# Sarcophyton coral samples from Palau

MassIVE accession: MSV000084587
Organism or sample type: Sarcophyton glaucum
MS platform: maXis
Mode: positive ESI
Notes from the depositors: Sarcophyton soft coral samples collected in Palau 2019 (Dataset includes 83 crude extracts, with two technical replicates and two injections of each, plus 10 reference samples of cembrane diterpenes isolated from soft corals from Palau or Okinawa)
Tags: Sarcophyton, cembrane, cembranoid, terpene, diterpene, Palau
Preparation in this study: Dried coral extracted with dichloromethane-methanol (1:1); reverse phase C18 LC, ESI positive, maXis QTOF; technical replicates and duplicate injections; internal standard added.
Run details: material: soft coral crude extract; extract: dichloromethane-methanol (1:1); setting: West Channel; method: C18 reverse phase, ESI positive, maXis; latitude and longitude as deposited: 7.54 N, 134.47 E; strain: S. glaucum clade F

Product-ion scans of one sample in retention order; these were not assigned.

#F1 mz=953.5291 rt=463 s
953.5290   10000
951.7266   714
951.5668   1053
950.6235   809
892.5829   551
803.5399   483
790.5720   782
743.4377   687
705.3401   728
651.2950   1006
640.4211   958
639.3961   1027
638.5601   503
619.3715   626
582.5475   605
520.2476   523
518.4911   1013
461.2874   680
390.0243   1625
385.1889   687
357.1973   748
341.2026   496
315.1853   476
307.1472   544
301.1650   455
184.0551   1285
159.0996   687
158.9408   626
104.0742   734
95.0163   693
44.9629   510

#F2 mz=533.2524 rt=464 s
533.2524   9258
519.2323   254
518.2330   507
517.2491   835
516.2454   3279
515.2427   10000
506.2602   443
505.2563   942
501.2218   490
500.2154   795
487.2502   243
471.2582   206
461.2264   232
459.2527   267

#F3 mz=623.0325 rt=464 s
623.0326   10000
559.0212   361
558.0138   2502
541.0056   765
540.0035   7419
477.9866   3094
475.9910   1592
457.9791   433
455.9836   1435
415.9660   1000
413.9710   656
393.9625   1749
351.9489   535
331.9438   768

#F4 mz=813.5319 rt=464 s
813.5300   10000
811.4942   456
810.6283   203
810.5717   417
810.4937   272
809.5610   240
796.5178   238
795.5240   285
759.5377   282
744.4166   251
669.6078   218
641.4261   201
529.3002   732
528.2978   3232
527.2968   9463
525.2795   190
509.2890   220
468.2700   206
467.2889   319
449.2611   244
339.1769   191
311.1419   193
185.0545   237
184.0525   1753

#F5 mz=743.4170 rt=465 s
743.4163   3728
741.4357   1503
740.4329   286
684.3931   208
683.3975   301
412.2119   299
411.2090   1221
354.2055   215
353.1993   897
309.2676   399
307.2118   240
185.0533   296
184.0521   10000

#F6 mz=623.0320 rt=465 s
623.0309   10000
558.0145   2640
541.0047   1153
540.0035   9363
477.9861   4008
475.9892   2343
457.9803   450
455.9827   1674
415.9678   1216
413.9691   1454
395.9586   397
393.9625   2002
373.9546   420
353.9466   436
352.9356   481
351.9501   804
331.9446   1153
329.9462   450
290.9160   404
289.9315   541
287.9343   460
269.9224   587
125.9635   391

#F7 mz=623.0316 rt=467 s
623.0322   10000
558.0157   3024
541.0079   930
540.0041   9438
477.9857   3035
475.9901   1834
457.9779   779
455.9836   1578
415.9652   996
413.9688   1543
393.9644   1994
351.9489   652
331.9420   829
289.9302   716
287.9343   395

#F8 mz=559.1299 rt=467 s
559.1281   10000
557.4215   79
557.3525   173
556.3357   132
467.3276   94
399.3176   65
371.2025   63
357.0568   116
299.0504   63
225.0506   67
225.0270   65
223.0463   80
217.1003   63
189.0323   67
184.0516   101
171.0933   68
153.0667   95
152.0194   69

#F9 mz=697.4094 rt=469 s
697.4095   10000
695.5632   67
695.4068   165
694.5717   92
655.3633   68
644.3979   79
640.3929   71
639.3971   85
637.3947   70
438.1963   75
399.2092   70
383.2125   152
381.1923   126
369.1929   148
368.1817   581
367.1802   2832
359.2140   81
355.2029   72
354.2042   286
353.1998   1583
341.2010   83
340.1819   79
339.1826   193
335.1781   68
333.1920   78
311.1834   65
305.2014   85
301.1628   82
285.2337   266
278.1588   77
209.0623   104
184.0517   80
181.0625   82
179.0493   83
121.0726   68
93.0389   64

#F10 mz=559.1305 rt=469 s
559.1307   10000
557.3523   1099
556.3541   2250
339.2919   349
338.8615   359
181.0682   447

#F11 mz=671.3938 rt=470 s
671.3947   10000
669.5897   93
669.4133   565
669.3517   93
668.5941   86
668.5125   102
668.4241   522
654.3872   106
628.4089   172
627.4114   255
608.3991   98
548.5388   249
547.5208   86
546.5178   143
530.5264   90
529.5173   89
528.5131   141
373.1870   94
369.1922   107
357.1930   254
356.1853   865
355.1786   2480
354.2017   101
353.2009   233
353.1705   85
351.1761   91
342.1950   97
341.1913   285
340.1880   817
339.1839   3833
337.1705   88
325.1304   118
308.2836   103
299.1546   118
264.2533   97
262.2362   116

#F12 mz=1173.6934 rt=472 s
1173.6932   10000
1171.6769   100
858.4902   259
857.4896   339
803.5166   145
791.5661   114
790.5837   259
731.5085   119
725.3963   288
629.3463   91
555.3508   123
511.3526   105
497.2457   108
368.1894   143
343.1829   136
339.1860   122
184.0495   114

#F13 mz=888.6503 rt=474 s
888.6486   10000
886.6188   369
871.6342   541
870.6360   719
703.6268   285
702.6001   342
701.6121   1298
684.6031   319
572.3485   511
562.3267   279
544.3133   298
521.5160   807
520.5065   2559
519.4943   405
518.4906   803
511.3953   786
510.3905   2177
503.5025   306
502.4975   1094
500.4763   457
492.3820   298
483.3590   761
482.3564   3064
464.3505   451
424.3275   285
405.2815   283
368.0435   535
350.0343   338
313.2671   371
305.9665   277
262.2408   323
207.9821   281
184.0521   2974
154.9852   277
124.9748   329
104.0759   5288

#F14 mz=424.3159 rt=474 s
424.3164   10000
422.3320   142
409.2925   394
361.3168   562
360.3156   1106
349.2553   119
237.0932   181
229.0217   147
206.1356   213
205.1753   130
201.1429   149
193.1244   131
193.0638   142
192.1127   142
191.0838   211
173.0726   447
169.0464   207
150.0644   200
137.0552   840
123.0404   133
121.0406   193

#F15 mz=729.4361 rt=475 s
729.4367   10000
727.5927   227
727.4050   234
726.5873   333
401.2136   395
400.2126   2039
399.2072   8789
354.2020   673
353.1994   2720
339.1825   565
325.2639   296
321.3043   425
184.0522   2191

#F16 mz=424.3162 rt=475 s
424.3155   10000
409.2910   351
365.1860   374
361.3173   781
360.3124   1248
295.1879   444
295.1351   338
237.0933   305
191.0853   624
184.0537   402
174.0826   476
173.0748   638
169.0482   379
159.0948   347
159.0569   356
137.0567   592
136.0484   398
119.0551   532
117.0414   407
109.0734   587
105.0382   356
81.0337   338

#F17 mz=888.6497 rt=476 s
888.6500   10000
886.6393   301
871.6437   519
870.6486   687
869.5423   378
818.6047   295
702.6093   548
701.6083   1500
686.6318   266
683.6011   336
587.5545   338
573.3474   251
572.3464   409
522.5129   328
521.5070   540
520.5063   1564
519.4903   230
518.4910   828
511.3941   977
510.3904   2717
503.4996   243
502.4981   1429
500.4797   309
492.3826   234
483.3600   1183
482.3583   3071
464.3505   365
433.3065   253
368.0413   811
350.0396   342
305.9712   291
185.0566   342
184.0526   2803
145.0756   237
104.0760   4490
85.0665   276

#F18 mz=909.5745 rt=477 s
909.5770   10000
907.5416   665
906.5353   1248
905.5269   504
892.6050   151
853.5806   173
852.5590   508
851.5632   1011
850.5539   468
849.5608   685
791.5939   120
587.5426   312
553.2550   155
546.5204   168
539.5145   142
538.5153   251
523.3535   172
502.2503   211
501.2414   932
473.2487   643
460.3092   512
459.3046   2089
445.2632   232
441.2246   273
429.2764   145
390.0264   546
381.2914   147
361.2592   138
207.9793   457
203.1642   118
184.0512   177
181.0712   119
180.0511   116
105.0814   154
104.0780   463
86.0612   204

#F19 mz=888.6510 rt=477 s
888.6486   10000
886.6490   214
885.5359   220
872.6430   287
871.6502   596
870.6324   806
869.5427   233
702.6185   523
701.6094   1152
587.5514   264
572.3412   278
555.3530   320
544.3176   422
522.5287   227
521.5132   521
520.5051   2006
519.4910   352
518.4877   1028
511.3938   960
510.3912   2639
503.5020   433
502.4940   1189
500.4785   556
492.3809   410
483.3583   762
482.3557   1873
464.3426   359
379.2527   255
375.2816   383
368.0416   610
350.0360   348
280.2474   231
207.9794   418
184.0515   2698
154.9852   371
104.0760   5117

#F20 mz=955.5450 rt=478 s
955.5449   10000
953.5435   69
819.6070   53
794.4820   54
793.4946   131
680.3361   432
679.3326   1356
640.4158   58
639.4048   52
542.3756   120
541.3691   195
519.4922   73
518.4914   89
518.2794   55
517.2737   123
501.4905   51
438.2124   52
437.1860   100
390.0282   116
355.1723   53
347.0851   154
340.1850   54
339.1786   50
325.2049   63
305.1973   53
184.0529   52
161.1056   51
145.0244   78

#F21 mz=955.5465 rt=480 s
955.5469   10000
952.6091   56
794.4809   54
793.4894   113
706.3467   51
705.3451   258
680.3408   57
679.3294   59
655.3195   61
654.3212   326
653.3151   765
542.3739   52
541.3638   96
519.4948   55
518.4943   125
491.2583   71
390.0376   87
347.0914   62
283.0055   75

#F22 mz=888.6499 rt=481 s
888.6484   10000
886.6384   798
871.6458   578
870.6368   883
703.6201   308
702.6141   927
701.6152   898
683.6080   272
588.5530   239
587.5474   509
572.3484   498
544.3102   447
542.3697   319
541.3636   617
522.5324   455
521.5077   588
520.5059   1642
519.4975   423
518.4930   533
512.3930   278
511.3914   1638
510.3893   2939
502.5052   848
501.4820   294
500.4809   494
483.3617   662
482.3578   3037
368.0415   839
350.0305   498
305.9623   306
264.2515   351
207.9763   239
185.0540   255
184.0519   1454
104.0755   4746
86.0617   345

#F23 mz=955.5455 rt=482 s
955.5449   10000
953.6483   58
794.4966   76
793.4890   94
790.5643   72
706.3583   187
705.3482   276
655.3306   96
654.3271   211
653.3168   1015
641.4172   123
625.4196   54
542.3811   65
541.3693   386
518.4949   85
492.2640   54
437.1904   91
405.1232   62
390.0246   109
355.1812   61
307.2119   61
184.0516   80

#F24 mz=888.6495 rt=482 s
888.6516   10000
886.6174   804
886.5613   277
871.6505   632
870.6320   660
818.6108   385
702.6078   769
701.6206   887
683.6035   265
587.5509   355
572.3486   362
544.3130   756
542.3701   370
541.3687   1056
521.5135   667
520.5041   1654
519.4994   271
518.4909   903
511.3865   457
510.3867   3101
502.4977   548
500.4802   444
492.3747   457
483.3554   967
482.3552   2810
393.3123   233
369.1925   223
368.0404   872
350.0295   322
264.2529   238
207.9793   281
185.0565   267
184.0526   3015
124.9718   335
105.0782   316
104.0763   4338

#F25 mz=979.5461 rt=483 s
979.5443   10000
977.5942   183
976.7291   106
976.6572   159
975.6300   170
975.5649   98
817.5001   163
790.5718   151
719.3967   96
706.3583   272
705.3518   715
690.5374   100
679.3206   102
678.3151   258
677.3110   545
659.3504   123
625.4243   120
553.2091   123
543.3004   131
541.3627   112
521.5035   121
444.1832   135
382.2154   113
355.1766   176
321.1464   98
281.2681   93
268.1174   100
226.9355   160
184.0511   309
104.0773   103

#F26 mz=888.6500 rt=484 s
888.6514   10000
886.6261   459
885.7188   263
872.6409   255
871.6373   444
870.6445   709
703.6205   373
702.6089   665
701.6179   1396
587.5472   269
572.3521   687
521.5068   656
520.5065   1790
519.4954   377
518.4910   1023
511.3864   693
510.3898   2446
503.5031   402
502.4984   712
484.3660   304
483.3621   542
482.3569   2937
425.2994   255
403.2493   283
375.2829   618
368.0412   726
350.0268   762
306.9728   289
305.9692   403
264.2527   481
207.9795   371
184.0522   3501
166.0397   289
113.1053   287
104.0764   5850
86.0624   342

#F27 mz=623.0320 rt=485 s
623.0326   10000
558.0142   2525
541.0060   992
540.0026   7957
477.9852   3007
475.9898   1602
457.9807   572
455.9821   1709
415.9664   1006
413.9697   1375
393.9630   1593
373.9573   392
351.9489   546
340.1876   554
339.1824   2313
338.1764   527
331.9420   791
289.9320   436

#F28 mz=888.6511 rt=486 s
888.6517   10000
886.6353   927
885.7097   307
885.5767   246
872.6468   259
871.6466   573
870.6404   701
702.6182   876
701.6049   1494
684.6095   320
683.5874   251
587.5527   257
572.3482   587
544.3178   354
522.5300   295
521.5062   404
520.5029   1514
519.4920   400
518.4858   838
511.3906   1255
510.3891   2659
502.4882   413
501.4862   246
500.4791   261
483.3615   764
482.3584   2976
464.3450   511
368.0363   425
350.0337   413
305.9663   703
207.9768   339
184.0524   3467
105.0795   339
104.0757   5854
86.0616   609
85.0660   276

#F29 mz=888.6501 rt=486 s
888.6490   10000
886.6297   595
871.6447   401
870.6413   1057
869.5287   253
818.6055   220
799.5740   357
702.6066   634
701.6082   1815
573.3489   269
572.3370   280
544.3220   408
522.5242   244
521.5038   563
520.5042   1714
519.5029   366
518.4918   722
511.3958   774
510.3890   2688
503.4959   403
502.4933   626
493.3949   236
492.3828   547
484.3683   310
483.3623   554
482.3558   3254
464.3446   320
368.0476   552
350.0320   278
305.9698   482
264.2548   276
207.9786   404
184.0524   3179
104.0758   5464
85.0661   220
71.0469   260

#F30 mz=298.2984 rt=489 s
298.2973   10000
296.2791   988
255.1916   681
254.2692   731
252.1393   689
229.1431   814
227.1670   847
225.1139   615
215.1201   806
185.1082   1038
182.0841   880
175.0901   1279
173.1110   1030
173.0739   897
171.0962   1179
169.0802   897
163.0861   748
158.1635   623
157.0758   1628
155.0611   764
149.0677   1005
147.0895   1179
145.0777   1304
143.0597   897
133.0724   1636
131.0593   1504
130.0973   656
121.0737   1105
119.0561   814
116.0737   939
109.0349   806
107.0550   756
105.0378   1395
102.0566   723
95.0520   797
81.0347   606

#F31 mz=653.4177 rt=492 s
653.4173   3030
368.1832   2532
367.1799   10000
339.1800   317
337.1685   202

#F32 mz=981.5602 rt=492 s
981.5611   10000
820.5153   71
819.5061   97
706.3577   135
705.3436   246
681.3403   66
680.3383   256
679.3325   633
653.4161   67
355.1782   57
333.2345   94

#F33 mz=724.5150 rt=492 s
722.5061   561
722.4689   394
721.6111   301
721.4630   1202
654.4224   276
653.4164   397
541.5066   759
540.5048   4263
539.5007   10000
437.1798   296
409.2175   353
407.2899   334
379.1643   230
367.1791   728
361.2625   444
327.3182   266
313.2626   438
305.1988   252
301.2131   241
300.2071   698
271.2119   457
269.1975   523
269.1739   372
255.1902   252
253.2763   238
186.0563   433
185.0550   389
184.0526   2839
155.1555   233
135.0901   287
121.0745   285
113.0995   266
107.0553   312
104.0762   392
99.0855   285
85.0657   887

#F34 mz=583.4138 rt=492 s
581.4173   5557
305.1965   3748
283.1904   2996
276.1705   2795
235.1295   3245
233.1159   3357
223.1288   4387
221.1159   3625
213.1077   2783
209.1128   5737
207.0992   2861
199.1273   3357
197.1102   6777
195.0958   3142
185.1115   4131
183.0956   5107
181.0797   3098
175.1265   4331
173.1094   5498
171.0938   5928
169.0789   3154
161.1082   4287
159.0932   3794
157.0766   10000
147.0922   4490
145.0750   7832
143.0587   4075
133.0751   6724
131.0585   4275
121.0743   3245
119.0569   7354
117.0418   2996
109.0692   2817
105.0368   2861
93.0384   2749
84.9938   3301

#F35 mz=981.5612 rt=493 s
981.5613   10000
979.6089   61
820.5171   69
819.5036   98
706.3544   106
705.3482   441
681.3318   96
680.3328   285
679.3304   810
517.2745   69
333.2286   59

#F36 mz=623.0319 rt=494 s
623.0315   10000
558.0153   2770
541.0063   925
540.0045   7367
478.9833   374
477.9869   2454
475.9890   1731
457.9802   555
455.9844   1158
415.9653   988
413.9714   938
395.9565   447
393.9622   1731
373.9550   446
353.9471   525
351.9510   713
339.1825   555
331.9428   1065
289.9292   552
221.1354   409

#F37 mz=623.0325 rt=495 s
623.0324   10000
559.0170   380
558.0136   2706
541.0044   983
540.0036   8124
478.9807   368
477.9856   2500
475.9900   1563
457.9763   477
455.9836   1544
415.9673   1307
413.9685   1078
395.9593   362
393.9634   1525
351.9495   544
339.1829   1035
331.9444   837
289.9290   557
269.9237   406

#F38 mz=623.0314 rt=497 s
623.0316   10000
558.0163   2580
541.0076   1051
540.0034   8327
477.9850   3004
475.9897   1529
457.9794   600
455.9816   1520
415.9644   1041
413.9710   1256
393.9620   1433
353.9481   439
351.9507   582
339.1827   1994
331.9418   836
289.9302   589

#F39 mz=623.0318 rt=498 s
623.0315   10000
558.0155   2448
541.0063   763
540.0035   7403
478.9802   396
477.9845   2870
475.9859   1506
457.9773   404
455.9808   1287
415.9660   1167
413.9717   1191
393.9636   1567
351.9518   657
339.1836   1437
331.9424   536
289.9287   449

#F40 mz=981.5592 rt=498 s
981.5608   10000
979.6414   300
977.5811   153
962.6172   169
839.5108   149
819.5040   162
818.6279   151
731.3640   647
679.3276   149
655.4243   151
653.3052   298
643.4176   359
641.4224   203
627.4340   219
626.4213   149
625.4190   250
623.4125   171
518.4927   241
463.2182   158
444.1935   153
438.2935   158
382.1974   151
381.1410   185
374.1632   160
373.1774   201
343.7686   158
308.2294   162
307.2098   192
178.0775   176
173.1102   158
117.0294   169
104.0772   162
